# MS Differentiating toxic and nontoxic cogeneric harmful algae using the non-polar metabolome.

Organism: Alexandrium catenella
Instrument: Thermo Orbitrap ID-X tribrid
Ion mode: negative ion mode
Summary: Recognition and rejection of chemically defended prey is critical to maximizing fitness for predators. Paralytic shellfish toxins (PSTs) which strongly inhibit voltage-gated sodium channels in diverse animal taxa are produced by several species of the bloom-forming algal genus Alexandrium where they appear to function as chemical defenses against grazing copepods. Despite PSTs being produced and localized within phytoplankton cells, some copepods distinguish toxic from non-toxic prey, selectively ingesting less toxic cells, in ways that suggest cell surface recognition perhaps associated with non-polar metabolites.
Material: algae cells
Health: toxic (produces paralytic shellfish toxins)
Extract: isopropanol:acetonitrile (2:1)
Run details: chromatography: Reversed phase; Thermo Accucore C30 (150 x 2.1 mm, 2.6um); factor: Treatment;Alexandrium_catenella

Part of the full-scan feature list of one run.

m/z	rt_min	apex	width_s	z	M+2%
925.693	6.55	2.0e5	3	1	-
995.741	6.55	1.4e5	3	1	-
960.641	6.55	1.3e5	3	-	-
1021.610	6.55	1.3e5	3	-	-
1020.607	6.55	1.2e5	3	-	-
876.380	6.55	1.2e5	2	-	-
351.008	6.55	9.7e4	7	-	-
969.725	6.55	9.2e4	3	-	-
485.005	6.55	9.0e4	22	-	-
605.562	6.55	8.6e4	4	-	-
1433.894	6.55	7.8e4	3	1	-
242.987	6.55	7.4e4	73	-	-
1165.718	6.55	1.9e5	4	1	47
751.609	6.55	8.7e4	2	-	-
673.526	6.55	7.7e4	4	-	-
1336.766	6.56	1.3e5	4	1	-
273.017	6.56	1.1e5	30	-	-
777.625	6.56	1.0e5	4	-	-
383.014	6.56	7.9e4	9	-	-
216.990	6.56	7.1e4	24	-	-
547.022	6.57	8.7e4	29	-	-
452.998	6.57	7.1e4	25	-	-
547.059	6.57	6.8e4	11	-	-
1864.412	6.58	3.0e5	3	1	72
944.676	6.58	2.3e5	4	1	-
519.027	6.58	1.2e5	48	-	-
1933.401	6.58	7.7e4	3	-	-
1237.768	6.58	7.3e4	7	-	-
259.002	6.59	1.6e5	21	-	-
401.005	6.59	8.3e4	19	-	-
176.998	6.59	6.8e4	26	-	-
1090.680	6.60	1.7e5	4	1	-
305.023	6.60	8.7e4	30	-	-
415.021	6.60	7.9e4	24	-	-
365.004	6.60	7.1e4	63	-	-
1071.715	6.61	3.7e5	4	1	-
997.699	6.61	3.1e5	4	1	-
262.995	6.61	6.9e4	12	-	-
1123.746	6.62	3.7e5	4	1	-
955.581	6.62	2.0e5	3	-	-
956.584	6.62	2.0e5	3	-	-
1029.773	6.62	1.2e5	3	-	-
1067.762	6.63	2.9e5	3	1	-
1243.732	6.63	2.0e5	3	1	-
763.610	6.63	1.8e5	3	1	-
859.667	6.63	1.7e5	3	1	-
1025.587	6.63	1.6e5	4	1	-
1052.492	6.63	1.5e5	3	1	-
737.594	6.63	1.3e5	4	1	-
1359.878	6.63	1.2e5	6	1	45
159.975	6.63	1.1e5	3	-	-
1268.809	6.63	1.1e5	5	-	-
700.610	6.63	8.1e4	2	-	-
683.032	6.63	7.2e4	23	-	-
999.695	6.64	4.2e5	6	1	22
897.539	6.64	3.5e5	3	1	16
930.705	6.64	2.3e5	3	1	-
1023.715	6.64	1.8e5	2	1	-
1025.733	6.64	1.5e5	3	1	-
467.448	6.64	1.5e5	4	-	-
970.527	6.64	1.3e5	4	-	-
1054.622	6.64	1.2e5	3	-	-
713.557	6.64	9.4e4	3	-	-
691.040	6.64	8.9e4	9	-	-
417.000	6.64	7.6e4	12	-	-
399.009	6.64	7.5e4	3	-	-
987.491	6.64	7.4e4	4	-	-
453.432	6.64	7.0e4	4	-	-
1269.826	6.65	4.4e5	3	-	-
1372.763	6.65	3.0e5	3	1	43
674.886	6.65	2.9e5	3	2	-
1271.831	6.65	2.0e5	2	-	-
170.833	6.65	1.6e5	3	-	-
1005.597	6.65	1.4e5	3	1	-
1437.886	6.65	1.2e5	3	1	-
979.728	6.65	1.1e5	3	-	-
168.836	6.65	9.6e4	3	-	-
383.014	6.65	8.8e4	7	-	-
1281.833	6.65	8.5e4	4	1	-
431.016	6.65	8.1e4	9	-	-
172.830	6.65	7.3e4	4	-	-
335.013	6.65	7.1e4	33	-	-
1011.608	6.66	4.2e5	3	1	22
1125.762	6.66	3.8e5	3	1	-
1073.731	6.66	3.1e5	3	1	-
1256.809	6.66	2.6e5	3	1	-
825.662	6.66	1.7e5	4	1	27
231.932	6.66	1.5e5	6	-	-
879.492	6.66	1.0e5	3	-	-
1192.862	6.66	9.4e4	3	1	-
199.805	6.67	4.2e5	4	-	-
1211.689	6.67	9.2e4	3	1	-
513.020	6.67	7.1e4	9	-	-
1078.711	6.67	3.3e5	3	1	29
953.529	6.67	2.0e5	4	1	-
811.464	6.67	1.9e5	4	-	-
969.524	6.67	1.9e5	4	-	-
1079.714	6.67	1.7e5	3	1	-
844.595	6.67	1.1e5	7	-	-
201.802	6.67	9.1e4	4	-	-
1582.873	6.67	8.5e4	2	-	-
1163.753	6.67	8.0e4	4	-	-
367.264	6.67	7.3e4	10	-	-
173.436	6.68	1.1e5	10	-	-
449.007	6.68	7.9e4	5	-	-
545.026	6.68	7.2e4	15	-	-
901.678	6.68	7.1e4	4	-	-
1469.368	6.69	3.3e5	3	1	-
975.682	6.69	2.6e5	3	1	-
1049.731	6.69	1.5e5	3	1	-
399.009	6.69	7.2e4	4	-	-
632.998	6.69	7.1e4	11	-	-
367.003	6.69	7.0e4	4	-	-
1476.830	6.70	1.3e5	2	1	-
463.023	6.70	9.5e4	18	-	-
515.016	6.70	8.0e4	91	-	-
997.734	6.70	7.5e4	6	-	-
595.022	6.70	7.4e4	9	-	-
1065.762	6.70	7.4e4	4	-	-
285.001	6.70	7.0e4	16	-	-
1039.746	6.71	1.4e5	5	1	-
1987.434	6.71	1.4e5	3	1	-
452.998	6.71	6.9e4	11	-	-
1092.695	6.72	7.7e4	4	-	-
629.024	6.72	7.5e4	55	-	-
897.688	6.72	6.8e4	4	-	-
946.692	6.73	3.0e5	4	1	27
1013.731	6.73	1.2e5	10	-	-
368.999	6.73	9.2e4	8	-	-
998.739	6.73	8.8e4	4	-	-
1031.789	6.73	7.9e4	4	-	-
383.014	6.73	7.3e4	6	-	-
1936.431	6.73	6.9e4	2	1	-
705.576	6.74	3.6e5	3	1	-
1021.736	6.74	2.4e5	4	1	-
1047.752	6.74	2.2e5	3	1	-
995.720	6.74	1.8e5	6	1	-
579.027	6.74	1.1e5	4	-	-
418.996	6.74	7.2e4	96	-	-
499.020	6.74	7.1e4	24	-	-
1003.713	6.75	2.2e5	3	1	-
856.689	6.75	6.8e4	4	-	-
903.636	6.76	1.8e5	3	1	-
901.549	6.77	3.7e5	3	1	19
720.371	6.77	2.2e5	3	1	-
861.683	6.77	1.9e5	4	1	-
887.699	6.78	4.0e5	4	1	23
1143.734	6.78	1.0e5	3	1	-
1543.386	6.79	2.4e5	3	1	-
1001.710	6.79	1.2e5	7	1	-
1089.482	6.79	1.1e5	4	1	-
1092.483	6.79	7.5e4	4	-	-
959.641	6.79	1.3e5	2	1	-
1234.909	6.79	7.3e4	4	1	-
959.740	6.80	1.0e5	3	-	-
1045.805	6.81	1.1e5	4	1	-
1193.749	6.82	4.3e5	4	1	38
983.540	6.82	1.5e5	3	-	-
1012.575	6.82	1.4e5	3	-	-
1023.773	6.82	1.2e5	4	1	-
975.715	6.82	1.2e5	4	-	-
1208.842	6.82	9.6e4	3	-	-
747.724	6.82	8.6e4	4	-	-
1403.917	6.82	7.8e4	3	1	-
947.720	6.83	2.4e5	3	1	-
231.932	6.83	2.0e5	6	-	-
1026.754	6.83	1.6e5	3	1	-
965.730	6.83	1.0e5	6	1	58
1219.765	6.83	9.8e4	4	1	-
997.735	6.83	9.5e4	8	-	-
717.713	6.84	2.2e5	3	1	-
1020.608	6.84	1.7e5	3	1	-
1625.101	6.84	1.5e5	4	1	51
1234.857	6.84	1.3e5	3	1	-
1372.911	6.84	1.3e5	3	1	-
1093.718	6.84	1.2e5	4	1	-
921.704	6.84	1.1e5	3	1	-
495.479	6.84	9.8e4	4	-	-
481.463	6.84	9.6e4	7	-	-
1014.734	6.84	9.3e4	4	-	-
991.746	6.84	8.1e4	2	-	-
481.013	6.84	7.0e4	11	-	-
1119.734	6.85	2.3e5	3	1	-
711.559	6.85	1.5e5	2	-	-
805.657	6.85	1.3e5	3	1	-
523.511	6.85	8.7e4	5	-	-
431.014	6.85	8.7e4	14	-	-
1071.820	6.85	8.4e4	3	1	-
1157.752	6.85	7.3e4	3	1	-
765.625	6.85	7.2e4	3	-	-
816.579	6.85	6.9e4	2	-	-
293.176	6.86	3.3e5	15	1	-
1220.893	6.86	2.6e5	3	1	29
509.495	6.86	8.5e4	6	-	-
453.432	6.86	7.8e4	4	-	-
1177.794	6.87	3.9e5	4	1	53
1618.405	6.87	3.5e5	3	1	93
607.578	6.87	3.0e5	3	1	-
917.652	6.87	2.2e5	3	1	-
1617.405	6.87	2.1e5	3	-	-
1183.768	6.87	1.7e5	3	1	-
1171.732	6.87	1.6e5	3	1	-
399.010	6.87	9.3e4	2	-	-
882.704	6.87	7.5e4	3	-	-
761.739	6.87	7.4e4	2	-	-
1222.857	6.88	2.6e5	4	1	37
1129.760	6.88	2.2e5	3	1	23
1191.783	6.88	9.7e4	5	1	-
926.723	6.88	9.0e4	3	1	-
925.699	6.88	7.2e4	4	-	-
1053.741	6.89	2.4e5	6	1	38
1153.793	6.89	1.5e5	3	-	-
931.668	6.89	1.4e5	3	1	-
1091.480	6.89	1.3e5	4	1	-
1415.996	6.89	9.0e4	3	1	-
1080.781	6.89	7.1e4	4	-	-
1003.713	6.90	2.8e5	4	1	20
1006.757	6.90	1.7e5	4	1	-
1106.789	6.90	9.8e4	3	1	-
1090.485	6.92	1.1e5	4	-	-
1103.778	6.92	1.1e5	4	1	-
728.641	6.92	1.4e5	3	1	-
1278.845	6.92	1.2e5	3	1	57
419.032	6.92	1.1e5	32	-	-
853.693	6.92	1.0e5	6	-	-
919.640	6.93	1.1e5	3	1	-
159.975	6.93	8.0e4	4	-	-
915.730	6.93	6.9e4	3	-	-
1246.909	6.93	6.8e4	3	-	-
1304.860	6.94	2.8e5	3	1	38
1435.853	6.94	1.5e5	3	1	48
1691.425	6.94	1.2e5	3	1	-
1190.866	6.94	1.1e5	3	1	-
405.071	6.94	7.8e4	14	-	-
213.015	6.94	7.5e4	6	-	-
401.005	6.94	7.1e4	13	-	-
983.540	6.95	2.9e5	2	1	-
927.694	6.95	1.6e5	5	1	-
1011.571	6.95	1.3e5	2	-	-
1226.844	6.95	8.2e4	3	1	-
351.008	6.95	7.9e4	22	-	-
1032.736	6.95	7.0e4	3	1	-
547.059	6.95	6.9e4	22	-	-
953.709	6.96	3.7e5	5	1	17
368.999	6.96	9.0e4	19	-	-
1563.992	6.96	7.4e4	8	1	-
339.008	6.96	7.4e4	13	-	-
248.961	6.98	3.3e5	5	-	-
884.720	6.98	1.5e5	4	1	-
369.035	6.98	8.6e4	13	-	-
1417.061	6.98	7.3e4	3	1	-
1262.940	6.99	4.4e5	3	1	44
1431.949	6.99	9.2e4	3	1	57
593.082	6.99	9.1e4	9	-	-
180.973	6.99	8.4e4	9	-	-
767.598	7.00	2.9e5	4	1	-
1003.746	7.00	1.0e5	3	1	-
1073.836	7.00	8.6e4	4	1	-
316.948	7.00	7.4e4	7	-	-
1029.762	7.01	9.8e4	4	1	-
1537.900	7.02	1.8e5	3	1	58
993.762	7.02	1.6e5	3	1	-
1765.442	7.02	1.0e5	3	1	-
889.714	7.02	7.4e4	3	-	-
768.446	7.02	7.2e4	2	-	-
919.667	7.03	2.0e5	3	1	19
1121.749	7.03	1.7e5	3	1	-
665.620	7.03	1.1e5	3	-	-
967.746	7.03	8.7e4	2	-	-
981.741	7.03	7.0e4	5	-	-
945.683	7.04	2.2e5	4	1	31
748.403	7.04	1.8e5	3	1	-
1185.784	7.04	1.6e5	3	1	45
1244.951	7.04	1.2e5	3	1	-
1379.896	7.05	2.5e5	4	1	49
1437.869	7.05	1.1e5	3	1	-
975.751	7.06	1.6e5	4	1	-
1215.753	7.06	8.2e4	4	1	-
1696.151	7.06	7.3e4	3	1	101
949.736	7.06	6.8e4	3	1	-
1840.462	7.07	1.3e5	3	1	-
1173.781	7.07	1.1e5	4	1	30
1839.461	7.07	7.2e4	2	-	-
1231.840	7.08	2.6e5	4	1	42
953.730	7.08	1.2e5	4	1	-
759.760	7.08	9.7e4	4	1	-
341.145	7.08	8.2e4	24	-	-
577.031	7.08	6.8e4	28	-	-
958.751	7.09	1.7e5	4	1	-
1273.812	7.09	8.4e4	4	1	-
1111.767	7.09	8.3e4	3	1	-
1215.888	7.09	8.0e4	3	1	-
468.993	7.09	7.8e4	12	-	-
1596.120	7.10	2.7e5	4	1	67
1137.784	7.10	9.7e4	3	-	-
1034.789	7.11	4.3e5	3	1	26
979.746	7.11	3.1e5	3	1	22
1290.935	7.11	1.2e5	3	1	-
831.636	7.11	1.2e5	4	1	-
451.039	7.11	9.0e4	7	-	-
712.578	7.12	1.4e5	2	-	-
447.027	7.12	8.1e4	5	-	-
1259.851	7.12	8.0e4	6	1	-
1060.804	7.13	2.3e5	3	1	-
609.594	7.13	2.2e5	3	1	-
194.989	7.13	8.2e4	14	-	-
1343.024	7.13	7.7e4	4	1	-
593.082	7.14	8.6e4	5	-	-
1037.780	7.16	2.9e5	6	1	25
479.091	7.16	7.8e4	13	-	-
180.973	7.17	2.1e5	10	-	-
257.052	7.17	1.6e5	8	-	-
303.057	7.17	7.1e4	7	-	-
913.657	7.17	2.5e5	3	1	20
383.014	7.17	7.4e4	12	-	-
1007.756	7.19	1.7e5	7	1	24
955.725	7.19	1.4e5	7	1	27
1381.912	7.20	1.1e5	4	1	55
1988.499	7.22	7.7e4	4	1	-
1041.720	7.22	7.7e4	4	1	-
158.975	7.23	2.3e5	4	-	-
922.402	7.23	2.1e5	4	1	-
811.464	7.23	9.6e4	5	-	-
367.264	7.23	7.1e4	7	-	-
1465.901	7.24	3.4e5	4	1	58
1431.928	7.24	9.1e4	4	1	-
958.751	7.24	9.0e4	3	1	-
1386.947	7.27	7.5e4	3	-	-
1624.151	7.28	2.9e5	3	1	61
1593.119	7.28	6.8e4	4	1	-
1433.944	7.30	2.9e5	3	1	56
1139.799	7.31	1.8e5	4	1	29
1383.928	7.32	3.3e5	4	1	52
1607.136	7.33	8.9e4	3	1	51
776.434	7.34	1.0e5	3	-	-
1371.056	7.34	8.8e4	4	1	49
1062.820	7.35	1.8e5	4	1	-
316.948	7.37	1.2e5	18	-	-
351.008	7.37	8.1e4	12	-	-
401.005	7.37	7.7e4	25	-	-
935.757	7.37	7.6e4	3	-	-
1409.944	7.38	1.6e5	3	1	65
1619.136	7.38	9.9e4	3	1	56
1570.078	7.39	8.6e4	3	1	-
1213.867	7.40	1.1e5	4	1	38
1039.796	7.40	9.6e4	4	1	-
1553.963	7.41	9.0e4	2	1	-
1688.118	7.41	8.4e4	3	1	60
1187.851	7.41	7.6e4	5	1	-
231.932	7.43	1.4e5	6	-	-
967.704	7.44	2.0e5	4	1	-
1235.350	7.44	1.1e5	3	1	-
1235.852	7.46	8.1e4	4	-	-
1588.085	7.47	1.8e5	4	1	55
1411.959	7.49	3.0e5	4	1	53
1622.155	7.49	7.1e4	4	1	-
1453.932	7.50	2.7e5	3	1	46
1569.980	7.50	1.5e5	7	1	64
950.433	7.54	1.2e5	3	1	-
1488.054	7.55	1.7e5	4	1	50
1635.167	7.55	1.3e5	5	1	59
158.975	7.55	1.1e5	4	-	-
1399.966	7.62	9.9e4	4	1	48
1435.993	7.65	1.5e5	4	1	59
995.735	7.65	1.2e5	4	-	-
969.720	7.66	7.3e4	5	1	-
1616.117	7.70	3.2e5	3	1	66
1695.042	7.70	1.2e5	3	1	63
1502.069	7.70	1.2e5	3	1	48
1439.991	7.71	8.0e4	3	1	-
995.735	7.75	2.2e5	4	1	39
1021.751	7.75	1.8e5	4	1	26
319.002	7.75	6.9e4	12	-	-
317.018	7.76	7.3e4	18	-	-
1516.086	7.78	1.0e5	5	1	41
336.993	7.81	7.2e4	15	-	-
1427.998	7.84	2.8e5	4	1	41
384.935	7.85	1.0e5	6	-	-
399.026	7.85	7.1e4	11	-	-
1704.077	7.87	7.5e4	3	-	-
363.024	7.89	8.9e4	9	-	-
351.008	7.90	7.4e4	7	-	-
921.719	7.92	2.7e5	6	1	22
895.704	7.93	8.5e4	5	1	-
479.091	7.96	1.3e5	10	-	-
419.032	7.96	1.2e5	143	-	-
174.956	7.96	1.1e5	93	-	-
437.043	7.96	8.4e4	20	-	-
747.608	7.97	3.9e5	3	1	25
405.017	7.97	1.7e5	155	-	-
368.999	7.97	8.0e4	42	-	-
323.013	7.97	1.5e5	145	-	-
1390.007	8.01	1.3e5	3	1	51
483.009	8.01	1.0e5	152	-	-
384.935	8.02	1.1e5	7	-	-
452.923	8.02	9.6e4	7	-	-
401.005	8.05	7.8e4	13	-	-
1227.861	8.07	9.7e4	4	1	51
351.008	8.09	8.0e4	9	-	-
383.014	8.10	7.4e4	8	-	-
